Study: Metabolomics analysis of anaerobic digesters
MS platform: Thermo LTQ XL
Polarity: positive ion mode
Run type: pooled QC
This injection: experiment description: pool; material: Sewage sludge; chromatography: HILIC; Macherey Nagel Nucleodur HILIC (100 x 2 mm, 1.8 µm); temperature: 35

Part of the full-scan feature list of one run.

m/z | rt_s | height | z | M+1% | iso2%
328.321 | 55 | 2.4e4 | - | - | -
344.228 | 55 | 8.9e3 | - | - | -
74.096 | 56 | 8.0e4 | - | - | -
302.305 | 56 | 5.2e4 | 1 | 22 | -
372.347 | 56 | 2.3e4 | - | - | -
59.061 | 57 | 1.7e4 | - | - | -
60.063 | 57 | 8.6e3 | - | - | -
179.040 | 58 | 1.5e5 | - | - | -
64.015 | 58 | 6.7e4 | - | - | -
287.116 | 58 | 3.0e4 | - | - | -
370.331 | 59 | 1.5e4 | - | - | -
286.118 | 59 | 9.3e3 | - | - | -
127.050 | 59 | 8.7e3 | - | - | -
79.989 | 60 | 1.9e5 | - | - | -
177.043 | 61 | 2.6e5 | - | - | -
713.066 | 61 | 2.5e5 | - | - | -
283.049 | 61 | 4.1e4 | - | - | -
230.046 | 61 | 1.9e4 | - | - | -
712.066 | 61 | 1.3e4 | - | - | -
196.066 | 61 | 8.4e3 | - | - | -
168.122 | 64 | 4.9e4 | - | - | -
234.040 | 65 | 1.1e4 | - | - | -
177.043 | 66 | 2.9e5 | - | - | -
715.063 | 66 | 2.1e5 | - | - | -
709.072 | 66 | 1.0e5 | - | - | -
717.061 | 66 | 1.0e5 | 1 | 8 | 44
151.096 | 66 | 1.0e5 | - | - | -
287.043 | 66 | 5.9e4 | - | - | -
707.075 | 66 | 2.5e4 | - | - | -
714.063 | 66 | 1.3e4 | - | - | -
408.368 | 66 | 1.3e4 | - | - | -
105.090 | 66 | 1.2e4 | - | - | -
442.336 | 67 | 9.1e3 | - | - | -
143.063 | 68 | 7.9e3 | - | - | -
336.053 | 70 | 5.2e4 | - | - | -
81.044 | 71 | 8.4e3 | - | - | -
199.188 | 72 | 7.8e3 | - | - | -
342.044 | 73 | 2.8e4 | - | - | -
88.063 | 73 | 1.8e4 | - | - | -
285.032 | 73 | 9.0e3 | - | - | -
438.378 | 74 | 1.6e4 | - | - | -
168.122 | 75 | 4.9e4 | - | - | -
82.052 | 75 | 8.3e3 | - | - | -
243.097 | 75 | 1.9e4 | - | - | -
114.091 | 75 | 1.2e4 | - | - | -
127.050 | 76 | 2.5e4 | - | - | -
452.393 | 76 | 9.3e3 | - | - | -
81.987 | 77 | 1.1e4 | - | - | -
213.152 | 77 | 8.9e3 | - | - | -
81.033 | 78 | 8.0e3 | - | - | -
196.067 | 79 | 9.7e3 | - | - | -
71.037 | 79 | 9.5e3 | - | - | -
59.060 | 80 | 2.5e5 | - | - | -
60.044 | 81 | 1.3e5 | - | - | -
285.046 | 81 | 7.4e4 | - | - | -
181.037 | 81 | 5.2e4 | - | - | -
166.107 | 81 | 1.2e4 | - | - | -
79.989 | 82 | 1.6e5 | - | - | -
721.055 | 82 | 1.5e4 | - | - | -
101.071 | 82 | 1.4e4 | - | - | -
215.089 | 82 | 8.0e3 | - | - | -
711.069 | 83 | 2.3e5 | - | - | -
338.050 | 83 | 9.0e4 | - | - | -
88.063 | 83 | 1.6e4 | - | - | -
194.070 | 83 | 8.5e3 | - | - | -
232.043 | 84 | 2.0e4 | - | - | -
378.321 | 84 | 1.1e4 | - | - | -
267.180 | 84 | 9.2e3 | - | - | -
144.138 | 84 | 8.5e3 | - | - | -
151.096 | 85 | 1.3e5 | 1 | 6 | -
210.133 | 85 | 5.6e4 | - | - | -
289.040 | 85 | 1.4e4 | - | - | -
59.060 | 86 | 2.7e5 | - | - | -
217.104 | 86 | 1.9e4 | - | - | -
274.273 | 89 | 2.8e5 | 1 | 13 | -
175.096 | 89 | 9.3e4 | 1 | 8 | -
287.116 | 89 | 1.5e4 | - | - | -
283.034 | 89 | 8.1e3 | - | - | -
114.091 | 90 | 1.4e4 | - | - | -
89.059 | 90 | 8.1e3 | - | - | -
502.373 | 91 | 1.9e4 | - | - | -
114.091 | 91 | 1.3e4 | - | - | -
245.076 | 91 | 1.1e4 | - | - | -
122.096 | 91 | 9.1e3 | - | - | -
408.368 | 91 | 7.8e3 | - | - | -
212.149 | 92 | 6.8e4 | - | - | -
372.223 | 92 | 9.7e3 | - | - | -
179.972 | 92 | 8.1e3 | - | - | -
177.043 | 93 | 1.4e5 | - | - | -
83.060 | 93 | 6.1e4 | - | - | -
193.106 | 93 | 1.8e4 | - | - | -
287.116 | 93 | 1.4e4 | - | - | -
285.031 | 93 | 9.6e3 | - | - | -
82.052 | 93 | 9.5e3 | - | - | -
113.034 | 94 | 8.2e3 | - | - | -
59.060 | 95 | 2.4e5 | - | - | -
79.989 | 95 | 2.0e5 | - | - | -
81.044 | 96 | 8.1e3 | - | - | -
60.044 | 98 | 2.1e5 | - | - | -
380.336 | 100 | 7.9e3 | - | - | -
59.060 | 101 | 2.4e5 | - | - | -
79.989 | 101 | 2.1e5 | - | - | -
101.070 | 101 | 1.1e4 | - | - | -
81.987 | 102 | 8.9e3 | - | - | -
146.980 | 104 | 1.5e4 | - | - | -
59.060 | 106 | 2.6e5 | - | - | -
60.044 | 106 | 2.2e5 | 1 | 2 | -
164.110 | 106 | 1.4e5 | - | - | -
468.388 | 107 | 1.0e4 | - | - | -
318.300 | 107 | 9.0e3 | - | - | -
79.989 | 108 | 2.5e5 | - | - | -
496.419 | 108 | 1.0e4 | - | - | -
459.350 | 108 | 9.0e3 | - | - | -
391.284 | 109 | 8.2e3 | - | - | -
424.362 | 110 | 9.5e3 | - | - | -
64.015 | 111 | 7.0e4 | - | - | -
59.060 | 113 | 2.5e5 | - | - | -
287.116 | 116 | 1.5e4 | - | - | -
261.130 | 117 | 1.2e4 | - | - | -
239.148 | 120 | 1.8e5 | - | - | -
83.060 | 120 | 1.8e4 | - | - | -
394.352 | 121 | 1.2e4 | - | - | -
122.096 | 121 | 9.2e3 | - | - | -
177.043 | 122 | 2.5e5 | - | - | -
266.124 | 122 | 3.8e4 | - | - | -
79.989 | 123 | 2.7e5 | - | - | -
60.044 | 125 | 2.3e5 | - | - | -
240.152 | 125 | 1.4e4 | - | - | -
254.159 | 127 | 5.6e4 | - | - | -
340.047 | 127 | 7.1e4 | - | - | -
71.037 | 127 | 9.0e3 | - | - | -
496.420 | 127 | 8.2e3 | - | - | -
114.091 | 129 | 1.4e4 | - | - | -
122.096 | 129 | 1.1e4 | - | - | -
151.096 | 131 | 8.9e3 | - | - | -
59.060 | 132 | 2.4e5 | - | - | -
256.175 | 132 | 9.6e4 | - | - | -
81.987 | 132 | 1.8e4 | - | - | -
287.116 | 132 | 1.4e4 | - | - | -
234.040 | 132 | 1.1e4 | - | - | -
136.061 | 133 | 4.6e4 | - | - | -
159.043 | 133 | 4.1e4 | - | - | -
83.060 | 133 | 1.8e4 | - | - | -
252.103 | 133 | 8.8e3 | - | - | -
59.060 | 134 | 2.6e5 | - | - | -
142.016 | 134 | 2.6e4 | - | - | -
219.122 | 135 | 3.3e4 | - | - | -
257.178 | 136 | 1.1e4 | - | - | -
74.096 | 138 | 5.5e4 | - | - | -
123.091 | 138 | 3.7e4 | - | - | -
82.052 | 138 | 9.8e3 | - | - | -
124.086 | 138 | 1.3e4 | - | - | -
81.044 | 138 | 8.3e3 | - | - | -
60.044 | 139 | 2.7e5 | 1 | 1 | -
252.114 | 139 | 8.3e3 | - | - | -
206.900 | 145 | 1.7e4 | - | - | -
232.043 | 146 | 1.9e4 | - | - | -
230.046 | 146 | 1.9e4 | - | - | -
114.091 | 146 | 1.3e4 | - | - | -
733.996 | 146 | 1.1e4 | - | - | -
196.067 | 146 | 8.8e3 | - | - | -
74.096 | 147 | 4.2e4 | - | - | -
208.897 | 147 | 9.6e3 | - | - | -
137.045 | 148 | 8.9e4 | - | - | -
64.015 | 149 | 7.5e4 | - | - | -
79.989 | 151 | 3.7e5 | - | - | -
59.060 | 151 | 2.7e5 | - | - | -
74.096 | 151 | 2.9e4 | - | - | -
81.987 | 151 | 1.7e4 | - | - | -
60.044 | 152 | 2.7e5 | - | - | -
242.284 | 152 | 3.4e4 | - | - | -
204.903 | 152 | 1.3e4 | - | - | -
252.102 | 152 | 7.9e3 | - | - | -
137.045 | 154 | 1.8e5 | - | - | -
81.044 | 155 | 1.0e4 | - | - | -
83.060 | 156 | 2.2e4 | - | - | -
82.052 | 156 | 1.1e4 | - | - | -
64.015 | 158 | 7.3e4 | - | - | -
123.091 | 158 | 2.8e4 | - | - | -
255.162 | 159 | 8.4e3 | - | - | -
137.045 | 160 | 3.5e5 | - | - | -
306.263 | 160 | 2.1e4 | - | - | -
287.116 | 160 | 1.2e4 | - | - | -
302.305 | 160 | 1.1e4 | - | - | -
177.043 | 161 | 1.6e5 | - | - | -
136.061 | 161 | 8.9e4 | - | - | -
716.060 | 161 | 8.7e3 | - | - | -
114.091 | 162 | 1.0e4 | - | - | -
458.346 | 163 | 2.3e4 | 1 | 27 | -
301.204 | 163 | 1.4e4 | - | - | -
88.063 | 163 | 1.0e4 | - | - | -
259.115 | 163 | 8.0e3 | - | - | -
59.060 | 165 | 2.7e5 | - | - | -
207.159 | 166 | 1.2e4 | - | - | -
194.069 | 166 | 8.6e3 | - | - | -
227.175 | 167 | 3.3e4 | - | - | -
101.071 | 167 | 1.7e4 | - | - | -
327.201 | 167 | 1.0e4 | - | - | -
232.043 | 169 | 1.9e4 | - | - | -
234.041 | 169 | 1.1e4 | - | - | -
287.029 | 169 | 9.5e3 | - | - | -
89.079 | 170 | 8.6e3 | - | - | -
496.419 | 170 | 8.0e3 | - | - | -
300.201 | 171 | 1.0e5 | - | - | -
83.060 | 171 | 3.5e4 | - | - | -
81.044 | 171 | 9.1e3 | - | - | -
136.061 | 172 | 2.1e5 | - | - | -
252.102 | 174 | 1.4e4 | - | - | -
252.095 | 175 | 9.4e3 | - | - | -
287.116 | 176 | 1.8e4 | - | - | -
136.061 | 178 | 3.1e5 | - | - | -
60.044 | 178 | 1.8e5 | - | - | -
88.075 | 178 | 1.6e5 | - | - | -
283.174 | 178 | 4.1e4 | - | - | -
181.027 | 178 | 2.2e4 | - | - | -
79.989 | 179 | 1.6e5 | - | - | -
69.044 | 179 | 8.7e4 | - | - | -
305.156 | 179 | 1.0e4 | - | - | -
137.042 | 180 | 1.9e4 | - | - | -
88.075 | 182 | 2.0e5 | - | - | -
252.101 | 182 | 2.4e4 | - | - | -
267.046 | 182 | 1.3e4 | - | - | -
60.044 | 184 | 1.9e5 | - | - | -
214.016 | 184 | 1.7e4 | - | - | -
252.096 | 184 | 1.3e4 | - | - | -
268.096 | 184 | 1.3e4 | - | - | -
252.121 | 184 | 1.1e4 | - | - | -
171.043 | 187 | 9.3e3 | - | - | -
79.989 | 188 | 2.8e5 | - | - | -
128.070 | 188 | 1.8e4 | - | - | -
196.027 | 188 | 9.4e3 | - | - | -
111.066 | 189 | 1.0e4 | - | - | -
254.113 | 190 | 1.5e4 | - | - | -
378.321 | 190 | 1.1e4 | - | - | -
252.124 | 190 | 8.3e3 | - | - | -
69.044 | 191 | 2.7e5 | - | - | -
253.106 | 191 | 4.6e4 | - | - | -
88.075 | 192 | 3.1e5 | - | - | -
268.108 | 192 | 2.9e4 | - | - | -
79.989 | 193 | 3.5e5 | - | - | -
145.097 | 193 | 6.5e4 | - | - | -
269.101 | 193 | 3.2e4 | - | - | -
268.096 | 193 | 2.8e4 | - | - | -
59.060 | 194 | 1.5e5 | - | - | -
159.043 | 194 | 1.2e5 | - | - | -
148.096 | 194 | 6.1e4 | - | - | -
269.107 | 196 | 2.0e5 | - | - | -
252.103 | 196 | 3.8e4 | - | - | -
137.043 | 196 | 3.2e4 | - | - | -
268.110 | 196 | 2.7e4 | - | - | -
268.097 | 196 | 2.3e4 | - | - | -
388.147 | 196 | 1.6e4 | - | - | -
141.032 | 196 | 9.4e3 | - | - | -
252.051 | 196 | 7.9e3 | - | - | -
130.086 | 198 | 9.1e3 | - | - | -
79.989 | 200 | 3.7e5 | - | - | -
287.116 | 200 | 4.0e4 | - | - | -
137.022 | 200 | 8.1e3 | - | - | -
137.043 | 201 | 3.8e4 | - | - | -
321.131 | 201 | 8.0e3 | - | - | -
64.015 | 203 | 1.5e5 | - | - | -
74.096 | 203 | 5.8e4 | - | - | -
213.054 | 203 | 1.7e4 | - | - | -
111.066 | 203 | 1.6e4 | - | - | -
154.072 | 203 | 1.1e4 | - | - | -
252.122 | 203 | 8.5e3 | - | - | -
69.044 | 204 | 3.5e5 | - | - | -
60.044 | 204 | 2.5e5 | - | - | -
137.068 | 204 | 7.9e3 | - | - | -
179.972 | 205 | 1.9e4 | - | - | -
157.993 | 205 | 1.6e4 | - | - | -
268.113 | 206 | 9.8e3 | - | - | -
404.142 | 207 | 8.6e3 | - | - | -
60.044 | 207 | 2.4e5 | - | - | -
287.116 | 207 | 3.7e4 | - | - | -
270.107 | 208 | 1.2e4 | - | - | -
217.154 | 208 | 9.7e3 | - | - | -
268.117 | 209 | 9.1e3 | - | - | -
268.090 | 209 | 7.9e3 | - | - | -
96.921 | 210 | 9.0e3 | - | - | -
397.294 | 210 | 8.2e3 | - | - | -
182.948 | 211 | 9.4e3 | - | - | -
88.075 | 212 | 3.6e5 | 1 | 2 | -
252.103 | 212 | 1.3e4 | - | - | -
118.086 | 212 | 1.1e4 | - | - | -
79.989 | 213 | 3.6e5 | 1 | 1 | -
137.064 | 213 | 1.4e4 | - | - | -
137.057 | 213 | 8.6e3 | - | - | -
88.075 | 215 | 3.8e5 | - | - | -
79.989 | 215 | 3.1e5 | - | - | -
59.060 | 216 | 1.2e5 | - | - | -
81.987 | 216 | 2.3e4 | - | - | -
124.087 | 217 | 8.6e3 | - | - | -
164.110 | 218 | 8.7e4 | - | - | -
268.115 | 218 | 8.9e3 | - | - | -
137.043 | 219 | 3.5e4 | - | - | -
268.111 | 219 | 1.7e4 | - | - | -
203.139 | 219 | 1.4e4 | - | - | -
59.060 | 221 | 1.2e5 | - | - | -
114.091 | 221 | 9.4e3 | - | - | -
137.064 | 224 | 1.7e4 | - | - | -
231.170 | 224 | 1.3e4 | - | - | -
161.091 | 224 | 8.8e3 | - | - | -
69.044 | 225 | 3.7e5 | 1 | 2 | -
59.060 | 225 | 1.2e5 | - | - | -
137.038 | 225 | 1.0e4 | - | - | -
136.999 | 226 | 1.0e4 | - | - | -
163.017 | 227 | 4.7e4 | - | - | -
175.001 | 227 | 2.8e4 | - | - | -
291.048 | 228 | 3.4e4 | - | - | -
81.987 | 228 | 2.2e4 | - | - | -
372.347 | 228 | 8.1e3 | - | - | -
138.042 | 229 | 3.2e4 | - | - | -
224.114 | 229 | 2.3e4 | - | - | -
273.084 | 229 | 1.5e4 | - | - | -
60.044 | 231 | 2.6e5 | - | - | -
59.060 | 231 | 1.3e5 | - | - | -
272.100 | 233 | 3.5e4 | - | - | -
252.114 | 233 | 1.3e4 | - | - | -
359.069 | 233 | 1.1e4 | - | - | -
69.045 | 233 | 9.0e3 | - | - | -
311.146 | 233 | 8.3e3 | - | - | -
79.989 | 234 | 3.3e5 | - | - | -
254.096 | 236 | 1.6e4 | - | - | -
89.079 | 236 | 8.8e3 | - | - | -
235.082 | 236 | 7.9e3 | - | - | -
64.015 | 237 | 1.8e5 | - | - | -
388.147 | 237 | 1.7e4 | - | - | -
140.081 | 238 | 1.1e4 | - | - | -
124.087 | 238 | 1.1e4 | - | - | -
252.114 | 238 | 9.8e3 | - | - | -
137.068 | 238 | 9.3e3 | - | - | -
159.043 | 240 | 1.2e5 | - | - | -
263.009 | 241 | 1.3e4 | - | - | -
438.378 | 241 | 1.2e4 | - | - | -
99.055 | 241 | 8.3e3 | - | - | -
287.116 | 242 | 3.7e4 | - | - | -
356.041 | 242 | 8.4e3 | - | - | -
142.016 | 243 | 7.0e4 | - | - | -
344.227 | 247 | 6.3e4 | - | - | -
69.044 | 249 | 3.8e5 | - | - | -
60.044 | 249 | 2.6e5 | - | - | -
253.093 | 249 | 1.7e5 | - | - | -
69.044 | 250 | 3.8e5 | - | - | -
64.015 | 250 | 2.2e5 | - | - | -
159.043 | 250 | 1.3e5 | - | - | -
340.161 | 250 | 8.9e3 | - | - | -
79.989 | 251 | 3.7e5 | - | - | -
60.044 | 251 | 2.3e5 | - | - | -
207.043 | 252 | 9.1e3 | - | - | -
300.052 | 254 | 1.6e4 | - | - | -
151.096 | 255 | 1.4e4 | - | - | -
123.091 | 255 | 1.1e4 | - | - | -
505.178 | 255 | 9.1e3 | - | - | -
69.044 | 259 | 3.6e5 | - | - | -
59.060 | 260 | 1.3e5 | - | - | -
286.119 | 260 | 1.1e4 | - | - | -
168.068 | 260 | 7.8e3 | - | - | -
159.043 | 261 | 1.2e5 | - | - | -
96.921 | 261 | 9.6e3 | - | - | -
137.058 | 262 | 8.3e3 | - | - | -
193.143 | 263 | 9.2e3 | - | - | -
159.043 | 265 | 1.2e5 | - | - | -
164.037 | 265 | 1.1e4 | - | - | -
283.026 | 266 | 8.5e3 | - | - | -
327.201 | 267 | 1.2e4 | - | - | -
286.108 | 267 | 7.8e3 | - | - | -
60.044 | 268 | 2.6e5 | - | - | -
73.039 | 268 | 9.7e3 | - | - | -
268.097 | 269 | 1.2e4 | - | - | -
113.045 | 269 | 7.9e3 | - | - | -
287.116 | 270 | 4.4e4 | - | - | -
365.157 | 270 | 9.2e3 | - | - | -
112.050 | 270 | 9.2e3 | - | - | -
345.231 | 271 | 1.1e4 | - | - | -
113.071 | 272 | 1.1e4 | - | - | -
377.145 | 273 | 3.6e4 | 1 | 21 | -
415.325 | 273 | 9.3e3 | - | - | -
302.243 | 273 | 8.3e3 | - | - | -
59.060 | 274 | 1.4e5 | - | - | -
244.190 | 275 | 2.6e5 | 1 | 8 | -
226.180 | 275 | 5.2e4 | 1 | 13 | -
81.987 | 275 | 2.2e4 | - | - | -
165.113 | 275 | 8.1e3 | - | - | -
126.066 | 277 | 5.2e4 | - | - | -
59.060 | 278 | 1.5e5 | - | - | -
159.043 | 278 | 1.2e5 | - | - | -
199.180 | 278 | 1.4e4 | - | - | -
195.122 | 278 | 9.9e3 | - | - | -
82.052 | 278 | 9.3e3 | - | - | -
139.050 | 282 | 4.9e4 | - | - | -
230.175 | 282 | 1.4e4 | - | - | -
286.119 | 283 | 1.3e4 | - | - | -
89.079 | 283 | 1.0e4 | - | - | -
199.038 | 284 | 1.1e4 | - | - | -
182.948 | 284 | 9.9e3 | - | - | -
69.044 | 285 | 3.3e5 | - | - | -
142.016 | 287 | 6.1e4 | - | - | -
69.044 | 288 | 3.6e5 | - | - | -
99.055 | 290 | 1.2e4 | - | - | -
